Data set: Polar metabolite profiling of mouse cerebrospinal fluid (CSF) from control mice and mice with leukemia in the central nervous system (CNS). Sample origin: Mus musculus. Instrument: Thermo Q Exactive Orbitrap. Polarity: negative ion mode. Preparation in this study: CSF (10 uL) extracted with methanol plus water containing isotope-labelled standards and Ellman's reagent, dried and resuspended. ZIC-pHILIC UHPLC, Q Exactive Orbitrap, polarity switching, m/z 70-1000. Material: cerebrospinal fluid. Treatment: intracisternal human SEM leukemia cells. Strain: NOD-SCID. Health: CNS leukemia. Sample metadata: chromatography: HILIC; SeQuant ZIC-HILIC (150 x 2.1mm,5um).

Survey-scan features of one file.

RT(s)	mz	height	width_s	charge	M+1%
1165	128.035	1.7e6	74	-	-
1165	87.009	6.7e5	38	-	-
1165	127.004	5.2e5	15	-	-
1165	95.980	5.0e5	23	-	-
1171	145.014	1.6e6	54	-	-
1171	87.009	5.5e5	7	-	-
1181	87.009	6.5e5	20	-	-
1186	129.019	1.8e6	64	-	-
1186	75.009	1.7e6	77	-	-
1188	89.025	3.2e6	102	-	-
1188	80.965	7.6e5	82	-	-
1190	109.041	8.0e5	89	-	-
1190	111.009	6.7e5	151	-	-
1190	127.004	5.3e5	23	1	6
1193	123.057	9.9e5	49	-	-
1193	95.980	5.2e5	36	-	-
1194	100.986	1.2e6	11	-	-
1209	98.967	4.5e5	28	-	-
1211	94.993	9.9e5	133	-	-
1211	109.041	7.2e5	13	-	-
1216	188.940	5.0e6	7	-	-
1216	166.958	4.2e6	7	-	-
1216	334.897	4.0e6	3	-	-
1216	306.986	3.9e6	3	1	11
1216	362.994	3.5e6	3	1	15
1216	294.904	3.4e6	3	-	-
1216	257.982	3.2e6	3	1	11
1216	400.869	3.0e6	3	-	-
1216	275.013	2.7e6	3	1	13
1216	416.948	2.2e6	3	-	-
1216	268.925	2.2e6	3	-	-
1216	106.996	1.9e6	93	-	-
1216	165.041	1.7e6	7	1	4
1216	80.012	1.7e6	7	-	-
1216	426.938	1.5e6	3	1	19
1216	184.968	1.5e6	7	-	-
1216	440.861	1.3e6	5	-	-
1216	144.976	1.1e6	7	-	-
1216	152.989	8.1e5	7	-	-
1216	213.982	6.8e5	7	-	-
1216	350.976	5.7e5	3	-	-
1216	138.987	5.0e5	7	-	-
1222	306.986	1.1e6	4	1	12
1222	228.932	8.9e5	3	-	-
1222	122.968	8.4e5	7	-	-
1222	166.958	6.4e5	7	-	-
1222	426.938	5.9e5	4	1	16
1222	257.982	5.7e5	3	1	16
1222	364.991	5.1e5	4	1	15
1227	127.004	4.9e5	30	-	-
1229	129.019	1.7e6	41	-	-
1234	75.009	1.7e6	31	-	-
1234	123.056	8.8e5	25	-	-
1234	100.986	8.4e5	25	-	-
1249	80.965	1.7e6	18	-	-
1249	94.993	1.2e6	31	-	-
1249	123.056	8.3e5	7	-	-
